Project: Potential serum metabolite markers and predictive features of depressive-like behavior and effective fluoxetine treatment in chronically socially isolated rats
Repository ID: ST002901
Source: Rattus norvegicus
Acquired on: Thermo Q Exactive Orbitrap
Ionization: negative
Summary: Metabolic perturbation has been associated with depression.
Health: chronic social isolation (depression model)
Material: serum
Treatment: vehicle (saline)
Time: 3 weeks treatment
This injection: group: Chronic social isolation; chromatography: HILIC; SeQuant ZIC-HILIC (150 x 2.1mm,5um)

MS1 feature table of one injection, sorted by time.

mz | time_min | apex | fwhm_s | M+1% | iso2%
166.052 | 12.75 | 1.2e4 | 123 | - | -
127.004 | 12.75 | 1.1e4 | 76 | - | -
181.061 | 12.75 | 1.1e4 | 47 | - | -
588.331 | 12.75 | 1.0e4 | 63 | - | -
125.037 | 12.75 | 9.3e3 | 40 | - | -
146.026 | 12.75 | 9.3e3 | 33 | - | -
163.062 | 12.75 | 7.9e3 | 83 | - | -
128.073 | 12.75 | 7.5e3 | 169 | - | -
89.048 | 12.81 | 7.3e4 | 26 | - | -
72.993 | 12.81 | 5.4e4 | 432 | - | -
141.021 | 12.81 | 2.2e4 | 73 | - | -
89.042 | 12.81 | 1.6e4 | 76 | - | -
161.023 | 12.81 | 1.4e4 | 56 | - | -
167.046 | 12.81 | 1.4e4 | 23 | - | -
354.089 | 12.81 | 1.3e4 | 17 | - | -
89.002 | 12.86 | 5.6e4 | 10 | - | -
286.177 | 12.86 | 7.7e3 | 20 | - | -
132.869 | 12.92 | 4.5e5 | 13 | - | -
89.015 | 12.92 | 3.9e4 | 30 | - | -
632.205 | 12.92 | 3.3e4 | 20 | - | -
148.981 | 12.92 | 1.6e4 | 60 | - | -
114.029 | 12.92 | 1.0e4 | 113 | - | -
182.922 | 12.92 | 9.7e3 | 86 | - | -
240.947 | 12.92 | 9.1e3 | 26 | - | -
86.000 | 12.97 | 2.1e5 | 30 | - | -
71.014 | 12.97 | 1.9e5 | 33 | 4 | -
269.088 | 12.97 | 1.8e5 | 69 | - | -
268.086 | 12.97 | 1.4e5 | 13 | - | -
73.971 | 12.97 | 1.1e5 | 172 | - | -
131.036 | 12.97 | 8.4e4 | 188 | - | -
89.034 | 12.97 | 3.8e4 | 20 | - | -
280.028 | 12.97 | 2.9e4 | 90 | - | -
185.013 | 12.97 | 2.7e4 | 46 | - | -
155.047 | 12.97 | 2.1e4 | 30 | - | -
158.016 | 12.97 | 1.8e4 | 99 | - | -
387.115 | 12.97 | 1.3e4 | 20 | - | -
237.062 | 12.97 | 1.2e4 | 50 | - | -
529.754 | 12.97 | 1.0e4 | 46 | - | -
147.940 | 12.97 | 8.6e3 | 56 | - | -
164.048 | 12.97 | 8.3e3 | 53 | - | -
163.051 | 12.97 | 8.1e3 | 83 | - | -
129.057 | 13.03 | 3.4e5 | 36 | - | -
401.215 | 13.03 | 3.3e5 | 13 | 19 | -
282.036 | 13.03 | 1.5e5 | 13 | - | -
209.067 | 13.03 | 8.5e4 | 119 | 9 | -
296.086 | 13.03 | 7.8e4 | 10 | - | -
303.131 | 13.03 | 7.0e4 | 10 | - | -
549.167 | 13.03 | 6.0e4 | 13 | - | -
220.008 | 13.03 | 4.5e4 | 60 | - | -
262.989 | 13.03 | 3.7e4 | 80 | - | -
178.073 | 13.03 | 3.5e4 | 13 | - | -
350.023 | 13.03 | 2.4e4 | 13 | - | -
266.088 | 13.03 | 1.9e4 | 43 | - | -
159.031 | 13.03 | 1.7e4 | 96 | - | -
140.012 | 13.03 | 1.6e4 | 76 | - | -
127.005 | 13.03 | 1.2e4 | 76 | - | -
61.988 | 13.08 | 4.8e5 | 33 | - | -
89.022 | 13.08 | 3.1e5 | 20 | - | -
233.078 | 13.08 | 1.5e5 | 13 | - | -
89.047 | 13.08 | 6.4e4 | 20 | - | -
129.021 | 13.08 | 4.7e4 | 70 | - | -
242.052 | 13.08 | 3.7e4 | 83 | - | -
148.045 | 13.08 | 2.0e4 | 126 | - | -
119.026 | 13.08 | 1.4e4 | 53 | - | -
174.003 | 13.14 | 3.6e5 | 63 | - | -
307.065 | 13.14 | 1.8e4 | 50 | - | -
265.104 | 13.14 | 1.6e4 | 13 | - | -
142.983 | 13.14 | 1.1e4 | 39 | - | -
126.906 | 13.14 | 1.1e4 | 50 | - | -
77.015 | 13.14 | 1.0e4 | 33 | - | -
138.029 | 13.14 | 7.7e3 | 192 | - | -
131.047 | 13.19 | 9.7e4 | 13 | - | -
129.977 | 13.19 | 7.6e4 | 63 | - | -
178.881 | 13.19 | 3.9e4 | 129 | - | -
189.053 | 13.19 | 3.1e4 | 13 | - | -
164.073 | 13.19 | 2.2e4 | 63 | - | -
309.130 | 13.19 | 2.2e4 | 16 | - | -
236.078 | 13.19 | 2.1e4 | 16 | - | -
111.010 | 13.19 | 1.7e4 | 179 | - | -
384.935 | 13.19 | 1.4e4 | 30 | - | -
180.925 | 13.19 | 1.2e4 | 146 | - | -
282.094 | 13.19 | 8.5e3 | 13 | - | -
209.056 | 13.19 | 8.4e3 | 93 | - | -
136.864 | 13.25 | 1.6e5 | 66 | - | -
235.926 | 13.25 | 8.6e4 | 16 | - | -
146.925 | 13.25 | 3.9e4 | 225 | - | -
352.853 | 13.25 | 3.8e4 | 26 | - | -
469.781 | 13.25 | 3.4e4 | 26 | - | -
194.925 | 13.25 | 3.3e4 | 76 | - | -
660.709 | 13.25 | 3.2e4 | 26 | - | -
228.063 | 13.25 | 2.5e4 | 13 | - | -
178.921 | 13.25 | 2.2e4 | 46 | - | -
164.837 | 13.25 | 1.4e4 | 26 | - | -
645.802 | 13.25 | 1.3e4 | 16 | 81 | -
394.890 | 13.25 | 1.2e4 | 56 | - | -
337.013 | 13.25 | 1.2e4 | 53 | - | -
110.001 | 13.25 | 9.8e3 | 50 | - | -
233.930 | 13.25 | 9.7e3 | 53 | - | -
362.875 | 13.30 | 2.5e4 | 46 | - | -
202.084 | 13.30 | 2.1e4 | 13 | - | -
98.908 | 13.30 | 1.6e4 | 119 | - | -
205.083 | 13.30 | 1.5e4 | 23 | - | -
197.964 | 13.30 | 1.5e4 | 56 | - | -
170.872 | 13.30 | 1.3e4 | 53 | - | -
128.879 | 13.30 | 1.1e4 | 56 | - | -
153.032 | 13.30 | 1.1e4 | 86 | - | -
61.988 | 13.36 | 5.0e5 | 13 | - | -
275.032 | 13.36 | 1.0e5 | 13 | - | -
314.019 | 13.36 | 4.2e4 | 23 | - | -
215.033 | 13.36 | 4.0e4 | 66 | - | -
280.104 | 13.36 | 1.3e4 | 23 | - | -
336.141 | 13.36 | 1.2e4 | 26 | - | -
239.035 | 13.41 | 9.8e4 | 13 | - | -
286.177 | 13.41 | 3.2e4 | 17 | - | -
122.001 | 13.41 | 1.6e4 | 96 | - | -
217.030 | 13.41 | 1.5e4 | 56 | - | -
312.130 | 13.41 | 1.3e4 | 36 | - | -
213.911 | 13.41 | 1.1e4 | 56 | - | -
132.068 | 13.41 | 1.0e4 | 40 | - | -
156.006 | 13.41 | 9.2e3 | 86 | - | -
268.104 | 13.41 | 9.2e3 | 30 | - | -
258.075 | 13.41 | 9.2e3 | 26 | - | -
235.954 | 13.41 | 8.6e3 | 50 | - | -
86.000 | 13.47 | 1.9e5 | 20 | - | -
696.327 | 13.47 | 9.0e4 | 13 | 72 | -
241.131 | 13.47 | 2.8e4 | 13 | - | -
260.089 | 13.47 | 2.4e4 | 13 | - | -
147.042 | 13.47 | 1.9e4 | 13 | - | -
77.016 | 13.47 | 1.5e4 | 46 | - | -
121.945 | 13.47 | 1.4e4 | 56 | - | -
80.917 | 13.47 | 8.7e3 | 80 | - | -
580.279 | 13.52 | 1.8e5 | 23 | 58 | -
648.200 | 13.52 | 5.9e4 | 20 | - | -
146.984 | 13.52 | 5.2e4 | 50 | - | -
188.987 | 13.52 | 2.4e4 | 13 | - | -
160.898 | 13.52 | 2.3e4 | 60 | - | -
666.322 | 13.52 | 2.2e4 | 30 | 54 | -
92.929 | 13.52 | 1.9e4 | 60 | - | -
211.914 | 13.52 | 1.8e4 | 56 | - | -
112.984 | 13.52 | 1.7e4 | 20 | - | -
187.009 | 13.52 | 1.7e4 | 83 | - | -
126.882 | 13.52 | 1.5e4 | 56 | - | -
94.926 | 13.52 | 1.5e4 | 60 | - | -
180.880 | 13.52 | 1.4e4 | 27 | - | -
157.016 | 13.52 | 9.2e3 | 43 | - | -
146.026 | 13.52 | 8.8e3 | 33 | - | -
139.016 | 13.52 | 8.2e3 | 50 | - | -
232.925 | 13.52 | 7.5e3 | 56 | - | -
118.905 | 13.58 | 1.3e5 | 90 | - | -
324.924 | 13.58 | 1.3e4 | 53 | - | -
124.016 | 13.58 | 9.3e3 | 80 | - | -
177.013 | 13.58 | 9.1e3 | 50 | - | -
78.919 | 13.58 | 8.7e3 | 43 | - | -
132.869 | 13.63 | 4.8e5 | 33 | - | -
630.803 | 13.63 | 3.8e5 | 17 | 59 | -
89.003 | 13.63 | 7.0e4 | 40 | - | -
307.115 | 13.63 | 4.7e4 | 13 | - | -
162.840 | 13.63 | 3.1e4 | 37 | - | -
102.029 | 13.63 | 2.4e4 | 113 | - | -
641.793 | 13.63 | 1.2e4 | 17 | - | -
269.026 | 13.63 | 1.0e4 | 50 | - | -
178.816 | 13.63 | 8.0e3 | 27 | - | -
169.088 | 13.63 | 7.9e3 | 142 | - | -
129.938 | 13.63 | 7.7e3 | 50 | - | -
61.988 | 13.69 | 4.7e5 | 23 | - | -
146.967 | 13.69 | 3.2e5 | 60 | - | -
91.029 | 13.69 | 2.6e5 | 46 | - | -
775.362 | 13.69 | 2.3e5 | 13 | 69 | -
89.016 | 13.69 | 5.9e4 | 27 | - | -
119.948 | 13.69 | 4.2e4 | 66 | - | -
292.987 | 13.69 | 2.9e4 | 46 | - | -
138.861 | 13.69 | 2.2e4 | 63 | - | -
90.027 | 13.69 | 2.0e4 | 43 | - | -
360.974 | 13.69 | 1.7e4 | 53 | - | -
207.919 | 13.69 | 1.4e4 | 76 | - | -
110.987 | 13.69 | 1.3e4 | 40 | - | -
428.962 | 13.69 | 1.1e4 | 50 | - | -
94.982 | 13.69 | 9.8e3 | 30 | - | -
266.088 | 13.69 | 9.5e3 | 27 | - | -
302.942 | 13.69 | 9.2e3 | 27 | - | -
244.094 | 13.69 | 8.9e3 | 13 | - | -
187.862 | 13.69 | 7.5e3 | 37 | - | -
258.039 | 13.74 | 1.9e5 | 13 | - | -
161.058 | 13.74 | 5.3e4 | 13 | - | -
89.034 | 13.74 | 4.1e4 | 60 | - | -
171.007 | 13.74 | 3.4e4 | 30 | - | -
160.843 | 13.74 | 3.3e4 | 43 | - | -
162.895 | 13.74 | 2.4e4 | 80 | - | -
180.918 | 13.74 | 8.8e3 | 53 | - | -
144.924 | 13.74 | 7.9e3 | 126 | - | -
99.927 | 13.80 | 1.0e4 | 26 | - | -
135.031 | 13.86 | 3.3e5 | 33 | - | -
333.059 | 13.86 | 1.0e5 | 13 | - | -
89.047 | 13.86 | 6.8e4 | 23 | - | -
89.002 | 13.86 | 3.9e4 | 13 | - | -
91.003 | 13.86 | 3.5e4 | 40 | - | -
89.043 | 13.86 | 1.4e4 | 103 | - | -
234.955 | 13.86 | 1.4e4 | 60 | - | -
101.025 | 13.91 | 3.9e5 | 20 | - | -
129.057 | 13.91 | 3.4e5 | 43 | - | -
356.099 | 13.91 | 3.9e4 | 13 | - | -
112.005 | 13.91 | 1.1e4 | 66 | - | -
122.034 | 13.91 | 1.0e4 | 43 | - | -
118.060 | 13.91 | 7.7e3 | 188 | - | -
559.204 | 13.97 | 4.5e5 | 13 | 21 | 5
370.088 | 13.97 | 3.0e5 | 20 | 11 | -
346.127 | 13.97 | 2.0e5 | 20 | 12 | -
627.191 | 13.97 | 9.1e4 | 16 | 22 | -
292.072 | 13.97 | 8.1e4 | 20 | - | -
816.307 | 13.97 | 5.8e4 | 13 | - | -
168.044 | 13.97 | 5.8e4 | 13 | - | -
75.527 | 13.97 | 4.6e4 | 13 | - | -
152.997 | 13.97 | 4.4e4 | 13 | - | -
78.958 | 13.97 | 3.9e4 | 16 | - | -
186.924 | 13.97 | 2.9e4 | 20 | - | -
294.069 | 13.97 | 2.5e4 | 16 | - | -
243.027 | 13.97 | 2.2e4 | 13 | - | -
94.005 | 13.97 | 1.6e4 | 119 | - | -
60.521 | 13.97 | 1.6e4 | 13 | - | -
425.964 | 13.97 | 1.6e4 | 13 | - | -
194.104 | 13.97 | 1.5e4 | 136 | - | -
188.921 | 13.97 | 1.5e4 | 20 | - | -
386.062 | 13.97 | 1.4e4 | 13 | - | -
89.043 | 13.97 | 1.2e4 | 43 | - | -
243.077 | 13.97 | 9.9e3 | 13 | - | -
192.933 | 13.97 | 8.7e3 | 185 | - | -
319.091 | 14.02 | 4.9e4 | 23 | - | -
438.076 | 14.02 | 4.5e4 | 26 | - | -
448.031 | 14.02 | 3.8e4 | 16 | - | -
163.909 | 14.02 | 3.5e4 | 23 | - | -
695.178 | 14.02 | 2.9e4 | 16 | - | -
402.025 | 14.02 | 2.8e4 | 16 | - | -
204.049 | 14.02 | 2.1e4 | 23 | - | -
165.907 | 14.02 | 2.0e4 | 26 | - | -
671.218 | 14.02 | 1.5e4 | 16 | - | -
165.057 | 14.02 | 1.3e4 | 83 | - | -
129.040 | 14.02 | 1.1e4 | 80 | - | -
178.045 | 14.02 | 1.1e4 | 16 | - | -
272.089 | 14.02 | 9.6e3 | 109 | - | -
201.039 | 14.08 | 4.7e5 | 30 | 6 | -
75.009 | 14.08 | 4.3e5 | 63 | 3 | -
135.031 | 14.08 | 3.0e5 | 27 | - | -
155.875 | 14.08 | 2.1e5 | 126 | - | -
157.873 | 14.08 | 1.1e5 | 122 | - | -
124.009 | 14.08 | 3.7e4 | 56 | - | -
159.871 | 14.08 | 2.8e4 | 126 | - | -
414.114 | 14.08 | 2.0e4 | 26 | - | -
183.005 | 14.08 | 2.0e4 | 198 | - | -
134.001 | 14.08 | 1.7e4 | 162 | - | -
506.063 | 14.08 | 1.6e4 | 30 | - | -
199.023 | 14.08 | 1.2e4 | 80 | - | -
360.059 | 14.08 | 1.2e4 | 23 | - | -
802.560 | 14.08 | 1.0e4 | 23 | - | -
110.001 | 14.08 | 9.2e3 | 106 | - | -
101.025 | 14.13 | 4.2e5 | 53 | - | -
89.034 | 14.13 | 5.9e4 | 33 | - | -
238.950 | 14.13 | 1.9e4 | 23 | - | -
482.102 | 14.13 | 1.5e4 | 30 | - | -
186.046 | 14.13 | 9.7e3 | 86 | - | -
277.054 | 14.13 | 8.8e3 | 43 | - | -
123.029 | 14.13 | 7.7e3 | 99 | - | -
550.089 | 14.13 | 7.6e3 | 30 | - | -
129.057 | 14.19 | 3.5e5 | 60 | - | -
89.022 | 14.19 | 3.2e5 | 86 | - | -
175.006 | 14.19 | 1.7e4 | 53 | - | -
61.988 | 14.24 | 5.0e5 | 17 | - | -
134.866 | 14.24 | 3.2e5 | 125 | - | -
237.055 | 14.24 | 2.7e4 | 17 | - | -
262.990 | 14.24 | 2.5e4 | 33 | - | -
220.008 | 14.24 | 2.1e4 | 30 | - | -
360.974 | 14.24 | 1.2e4 | 43 | - | -
177.013 | 14.24 | 1.0e4 | 96 | - | -
711.220 | 14.30 | 2.0e4 | 26 | - | -
187.009 | 14.30 | 1.2e4 | 36 | - | -
152.003 | 14.30 | 1.1e4 | 50 | - | -
154.997 | 14.30 | 7.9e3 | 56 | - | -
178.816 | 14.30 | 7.6e3 | 82 | - | -
89.047 | 14.35 | 7.0e4 | 73 | - | -
129.977 | 14.35 | 6.6e4 | 106 | - | -
195.993 | 14.35 | 2.7e4 | 56 | - | -
292.987 | 14.35 | 2.2e4 | 56 | - | -
337.013 | 14.35 | 1.2e4 | 23 | - | -
154.949 | 14.35 | 1.2e4 | 56 | - | -
227.115 | 14.41 | 3.4e5 | 13 | - | -
128.934 | 14.41 | 2.0e5 | 99 | - | -
116.908 | 14.41 | 1.5e5 | 36 | - | -
89.002 | 14.41 | 5.0e4 | 10 | - | -
146.984 | 14.41 | 4.9e4 | 99 | - | -
221.013 | 14.41 | 4.0e4 | 50 | - | -
324.924 | 14.41 | 1.5e4 | 63 | - | -
160.977 | 14.41 | 1.5e4 | 20 | - | -
306.999 | 14.41 | 1.0e4 | 79 | - | -
208.935 | 14.41 | 8.7e3 | 20 | - | -
118.905 | 14.46 | 1.4e5 | 40 | - | -
294.113 | 14.46 | 5.0e4 | 13 | - | -
89.005 | 14.46 | 1.0e4 | 46 | - | -
89.003 | 14.52 | 5.6e4 | 23 | - | -
75.009 | 14.57 | 3.9e5 | 23 | - | -
89.015 | 14.57 | 5.8e4 | 23 | - | -
89.035 | 14.57 | 4.5e4 | 20 | - | -
215.033 | 14.57 | 4.0e4 | 99 | - | -
248.961 | 14.57 | 3.5e4 | 102 | - | -
242.052 | 14.57 | 3.1e4 | 99 | - | -
221.974 | 14.57 | 1.6e4 | 20 | - | -
368.950 | 14.57 | 7.5e3 | 30 | - | -
132.869 | 14.63 | 5.2e5 | 76 | - | -
101.025 | 14.63 | 3.5e5 | 13 | - | -
86.000 | 14.63 | 1.9e5 | 26 | - | -
71.014 | 14.63 | 1.2e5 | 13 | - | -
83.025 | 14.63 | 7.6e4 | 379 | - | -
225.000 | 14.63 | 3.5e4 | 102 | - | -
148.981 | 14.63 | 1.7e4 | 102 | - | -
326.903 | 14.63 | 1.3e4 | 49 | - | -
217.030 | 14.63 | 1.3e4 | 96 | - | -
342.957 | 14.63 | 9.6e3 | 43 | - | -
238.932 | 14.63 | 8.7e3 | 86 | - | -
95.026 | 14.63 | 8.5e3 | 23 | - | -
256.937 | 14.63 | 8.5e3 | 109 | - | -
269.025 | 14.63 | 8.1e3 | 69 | - | -
224.078 | 14.68 | 8.6e4 | 13 | - | -
268.104 | 14.68 | 5.8e4 | 13 | - | -
214.049 | 14.68 | 5.0e4 | 13 | 10 | -
316.948 | 14.68 | 2.2e4 | 66 | - | -
394.890 | 14.68 | 1.2e4 | 40 | - | -
199.979 | 14.68 | 1.1e4 | 17 | - | -
78.919 | 14.68 | 1.1e4 | 135 | - | -
384.935 | 14.68 | 8.5e3 | 115 | - | -
265.148 | 14.68 | 7.6e3 | 112 | - | -
92.929 | 14.74 | 2.2e4 | 99 | - | -
71.014 | 14.79 | 1.3e5 | 16 | - | -
89.047 | 14.79 | 5.0e4 | 20 | - | -
126.937 | 14.85 | 3.8e5 | 86 | - | -
258.146 | 14.85 | 4.6e4 | 16 | - | -
164.892 | 14.85 | 1.2e4 | 46 | - | -
94.982 | 14.85 | 1.1e4 | 79 | - | -
63.993 | 14.85 | 8.1e3 | 89 | - | -
161.047 | 14.90 | 3.9e5 | 254 | - | -
201.136 | 14.90 | 3.3e5 | 13 | 9 | -
86.000 | 14.90 | 1.8e5 | 23 | - | -
73.971 | 14.90 | 1.1e5 | 63 | - | -
89.015 | 14.90 | 3.7e4 | 36 | - | -
89.042 | 14.90 | 2.3e4 | 20 | - | -
269.123 | 14.90 | 1.7e4 | 16 | - | -
94.926 | 14.90 | 1.6e4 | 96 | - | -
112.017 | 14.90 | 1.4e4 | 393 | - | -
564.330 | 14.90 | 1.0e4 | 40 | - | -
114.029 | 14.90 | 9.1e3 | 40 | - | -
253.119 | 14.90 | 9.0e3 | 36 | - | -
127.004 | 14.90 | 8.6e3 | 63 | - | -
191.109 | 14.90 | 7.9e3 | 63 | - | -
108.047 | 14.90 | 7.5e3 | 96 | - | -
75.009 | 14.96 | 4.0e5 | 23 | - | -
129.057 | 14.96 | 3.4e5 | 66 | - | -
128.934 | 14.96 | 2.4e5 | 26 | - | -
89.002 | 14.96 | 6.9e4 | 39 | - | -
232.976 | 14.96 | 1.1e4 | 63 | - | -
218.983 | 14.96 | 1.0e4 | 109 | - | -
123.010 | 14.96 | 9.8e3 | 267 | - | -
150.948 | 14.96 | 7.7e3 | 49 | - | -
101.025 | 15.01 | 4.1e5 | 26 | - | -
112.939 | 15.01 | 3.6e4 | 13 | - | -
172.995 | 15.01 | 3.0e4 | 56 | - | -
211.914 | 15.01 | 3.0e4 | 96 | - | -
270.992 | 15.01 | 2.6e4 | 59 | - | -
213.911 | 15.01 | 1.9e4 | 92 | - | -
94.005 | 15.01 | 1.1e4 | 323 | - | -
152.036 | 15.01 | 8.6e3 | 43 | - | -
83.014 | 15.01 | 7.6e3 | 59 | - | -
146.940 | 15.07 | 2.7e5 | 172 | - | -
203.005 | 15.07 | 5.9e4 | 59 | 16 | 19
197.023 | 15.07 | 1.8e4 | 36 | - | -
129.032 | 15.07 | 1.3e4 | 43 | - | -
114.991 | 15.07 | 1.2e4 | 46 | - | -
244.130 | 15.07 | 1.1e4 | 13 | - | -
112.005 | 15.07 | 1.1e4 | 211 | - | -
126.906 | 15.07 | 1.0e4 | 106 | - | -
195.089 | 15.12 | 6.2e4 | 13 | - | -
89.016 | 15.12 | 5.1e4 | 39 | - | -
224.042 | 15.12 | 8.2e3 | 92 | - | -
274.141 | 15.18 | 4.1e4 | 16 | - | -
132.982 | 15.18 | 2.1e4 | 53 | - | -
272.991 | 15.18 | 8.2e3 | 49 | - | -
302.942 | 15.18 | 8.1e3 | 59 | - | -
75.009 | 15.23 | 4.0e5 | 40 | - | -
91.029 | 15.23 | 2.5e5 | 13 | - | -
128.934 | 15.23 | 2.3e5 | 20 | - | -
86.000 | 15.23 | 1.8e5 | 20 | - | -
130.985 | 15.23 | 1.3e5 | 66 | - | -
217.120 | 15.23 | 6.8e4 | 13 | - | -
223.109 | 15.23 | 4.2e4 | 16 | - | -
157.000 | 15.23 | 3.8e4 | 66 | 16 | -
102.990 | 15.23 | 2.3e4 | 66 | - | -
148.951 | 15.23 | 1.4e4 | 66 | - | -
136.911 | 15.23 | 1.1e4 | 56 | - | -
406.967 | 15.23 | 9.9e3 | 56 | - | -
362.941 | 15.23 | 9.1e3 | 49 | - | -
127.005 | 15.23 | 8.9e3 | 40 | - | -
95.026 | 15.23 | 8.9e3 | 43 | - | -
159.980 | 15.28 | 1.3e5 | 59 | 15 | -
89.047 | 15.28 | 6.9e4 | 46 | - | -
